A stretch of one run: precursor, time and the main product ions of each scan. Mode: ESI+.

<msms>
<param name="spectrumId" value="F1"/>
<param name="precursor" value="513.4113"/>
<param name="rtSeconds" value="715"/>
<mzs>109.1023 130.1554 158.9634 189.0933 228.2291 237.1125 249.0274 256.2619 257.2653 283.2648 285.7140 291.1897 327.2105 328.2238 339.1580 343.2252 345.2007 350.7759 351.2489 370.2488 375.1491 381.3344 399.1049 401.1248 403.0499 428.8627 453.7854 469.3465 471.4374 473.3123 475.3239 507.1338 510.3851 511.3164 511.3529 513.4116</mzs>
<intensities>9 7 7 7 7 7 6 21 6 12 6 6 7 6 5 15 7 7 7 7 7 7 6 6 7 6 7 7 10 6 6 6 7 11 7 100</intensities>
</msms>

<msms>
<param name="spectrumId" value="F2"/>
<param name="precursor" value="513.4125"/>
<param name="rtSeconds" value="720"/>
<mzs>114.0933 157.0369 165.0682 172.8761 187.1926 228.8751 233.2229 254.2520 255.0545 256.2618 257.2656 269.0799 283.2655 299.1869 300.1925 302.9713 325.0960 328.2287 331.0003 337.8194 343.2145 344.2284 345.1991 346.1266 347.1776 357.1820 402.1385 420.2534 437.7085 445.0751 447.1617 467.8360 475.2168 510.2000 511.4107 513.4129</mzs>
<intensities>7 9 7 7 7 7 6 7 5 21 7 7 21 6 7 6 10 7 7 8 8 8 7 6 7 7 8 6 6 7 6 7 6 6 10 100</intensities>
</msms>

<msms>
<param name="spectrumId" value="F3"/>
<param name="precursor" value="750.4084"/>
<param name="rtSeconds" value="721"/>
<mzs>373.2288 709.3785 710.3801 711.3788 712.3814</mzs>
<intensities>5 100 51 53 15</intensities>
</msms>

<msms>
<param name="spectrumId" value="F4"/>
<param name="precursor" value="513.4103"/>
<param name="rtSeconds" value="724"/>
<mzs>104.9709 123.1165 147.0797 150.0983 178.0974 181.9432 207.1686 233.1743 240.2231 241.0463 247.0445 247.1018 252.2022 256.2664 268.1187 283.2632 284.2607 286.2785 295.0794 299.1961 311.2937 314.2249 319.2448 325.2249 328.2225 336.8032 337.2423 343.0160 343.2317 391.1903 397.1929 424.1293 445.1295 465.3369 470.3384 513.4104</mzs>
<intensities>7 5 7 5 11 6 5 5 4 8 5 6 6 12 5 19 5 5 5 6 6 6 5 6 7 6 5 5 7 5 5 5 10 5 5 100</intensities>
</msms>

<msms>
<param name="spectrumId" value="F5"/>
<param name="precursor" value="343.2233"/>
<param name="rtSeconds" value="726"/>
<mzs>151.0033 175.1153 178.1215 180.0954 187.0244 203.8803 205.1310 213.8828 225.0333 228.8933 233.9004 240.2356 240.9447 241.0527 241.1484 243.8972 255.1975 255.2198 266.2021 269.1420 271.1512 273.1876 275.1460 284.2376 285.1834 285.2136 287.1438 299.1877 300.3132 301.1422 301.1819 302.2108 324.2473 341.2063 341.2659 343.2237</mzs>
<intensities>8 12 12 10 8 12 10 10 9 8 9 9 9 7 8 8 11 10 12 9 11 8 10 12 8 8 11 9 8 9 10 9 10 21 10 100</intensities>
</msms>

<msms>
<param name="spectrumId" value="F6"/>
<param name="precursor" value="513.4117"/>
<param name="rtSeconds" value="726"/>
<mzs>146.9252 148.9245 179.0672 186.0145 191.8338 215.9605 228.2278 231.0939 256.2649 267.0980 283.2618 287.2179 311.1532 311.2970 324.1972 327.2245 341.3690 343.2201 344.2101 346.2007 351.2527 355.1902 355.2501 374.2296 384.3292 397.2685 407.1989 422.1180 443.1535 444.1407 467.1830 468.3265 474.2383 484.3297 511.5885 513.4121</mzs>
<intensities>15 9 9 11 10 10 9 11 22 10 18 9 13 10 11 12 9 19 8 10 15 11 8 9 9 14 11 9 10 10 9 10 9 10 10 100</intensities>
</msms>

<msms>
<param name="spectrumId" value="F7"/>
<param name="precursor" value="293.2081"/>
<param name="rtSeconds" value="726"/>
<mzs>115.0529 115.9641 116.9691 117.9597 121.1003 122.8698 125.1052 126.9686 128.9630 133.0628 133.9742 135.9722 136.0719 136.1113 137.0731 152.0040 158.1024 165.0657 172.0773 176.9799 189.1698 189.9827 198.8680 200.9420 201.1644 208.0796 211.9469 216.8787 221.1913 221.8837 229.9569 237.1407 247.2051 249.9634 251.0957 291.2305</mzs>
<intensities>14 100 15 60 20 17 16 11 12 15 27 17 12 12 12 24 16 11 10 13 11 15 14 11 14 10 39 15 12 11 29 12 12 16 12 11</intensities>
</msms>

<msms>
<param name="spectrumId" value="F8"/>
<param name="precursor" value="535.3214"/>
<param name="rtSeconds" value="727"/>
<mzs>90.9772 188.8774 199.0596 201.0463 217.0807 233.0743 239.1093 274.0853 277.2966 282.2763 283.2833 291.8075 301.1408 301.2132 316.8026 325.1392 325.2432 326.9518 327.2429 328.2325 339.1690 342.2069 351.1298 355.8199 367.1992 369.2436 381.1521 408.7888 413.0842 413.1202 427.1520 445.2557 453.7898 495.2614 533.3718 535.3243</mzs>
<intensities>17 13 17 14 16 25 14 12 13 14 18 13 14 12 13 15 15 12 15 12 12 14 15 14 21 19 12 12 13 12 14 12 14 14 21 100</intensities>
</msms>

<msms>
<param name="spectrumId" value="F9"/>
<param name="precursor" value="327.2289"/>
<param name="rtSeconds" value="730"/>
<mzs>114.9719 115.9638 116.9711 126.9672 128.9593 158.9651 171.9991 189.0905 190.0730 192.8735 193.8750 201.0462 210.8832 215.8878 217.8893 218.8855 220.8745 228.8968 230.8701 230.8777 233.9012 234.9016 235.8957 239.8875 243.1248 243.8851 245.8773 251.9098 253.9130 254.2457 258.2166 262.8949 301.2163 309.1437 325.2107 327.2289</mzs>
<intensities>5 7 5 5 4 6 4 5 4 7 5 4 4 9 7 5 5 6 10 7 15 4 9 5 5 10 7 6 4 4 4 4 4 5 17 100</intensities>
</msms>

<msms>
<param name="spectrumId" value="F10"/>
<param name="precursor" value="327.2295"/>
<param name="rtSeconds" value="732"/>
<mzs>90.9772 107.0874 115.9908 116.9723 131.0003 132.0147 135.0443 143.9623 167.9873 175.0732 175.9923 186.2218 192.8764 195.1767 195.8799 202.8667 210.8813 211.8787 212.8807 215.8897 216.8904 217.8900 220.8692 222.8667 228.9008 233.9012 238.8797 240.8763 246.9052 256.2624 258.8847 261.8951 265.0488 285.1733 325.2165 327.2280</mzs>
<intensities>4 4 4 4 4 4 5 4 4 4 4 5 5 4 4 6 6 4 5 6 6 7 9 6 5 13 6 4 5 4 4 7 5 4 19 100</intensities>
</msms>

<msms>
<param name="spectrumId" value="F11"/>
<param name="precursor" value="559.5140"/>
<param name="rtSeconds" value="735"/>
<mzs>184.9748 208.1514 209.1103 219.0240 229.0385 233.0748 234.0678 279.0904 280.1374 289.1786 293.2083 322.1606 323.2140 327.2257 328.2424 329.2346 359.2214 373.2325 383.2624 393.2064 395.2390 399.7647 421.2814 462.1145 474.2040 491.4118 511.3776 513.3843 516.1760 517.1790 544.9453 556.3539 557.3812 557.4365 557.5255 559.5185</mzs>
<intensities>10 8 11 9 10 13 7 7 11 10 8 7 7 8 9 8 8 9 8 7 9 7 8 7 9 8 8 10 7 8 10 7 8 82 23 100</intensities>
</msms>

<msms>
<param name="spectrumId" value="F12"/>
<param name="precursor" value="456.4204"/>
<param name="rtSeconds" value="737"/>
<mzs>110.1072 127.0335 146.9905 184.0865 195.0129 199.0390 227.2033 231.1785 235.0997 241.1114 246.2123 275.0734 277.2205 283.8021 287.1640 289.1730 299.1500 311.1251 318.1166 319.2166 321.2441 337.1732 339.3337 341.1780 343.2335 352.2107 372.9809 373.2305 373.2573 390.1923 393.3441 413.2314 417.1999 454.2979 454.4015 456.4189</mzs>
<intensities>6 6 6 6 5 4 7 6 4 4 7 9 4 4 5 5 7 6 5 6 4 5 6 5 6 5 5 5 5 5 8 6 7 6 5 100</intensities>
</msms>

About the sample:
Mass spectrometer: maXis
Run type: blank
Title: Cave Bacteria Metabolic Profiling
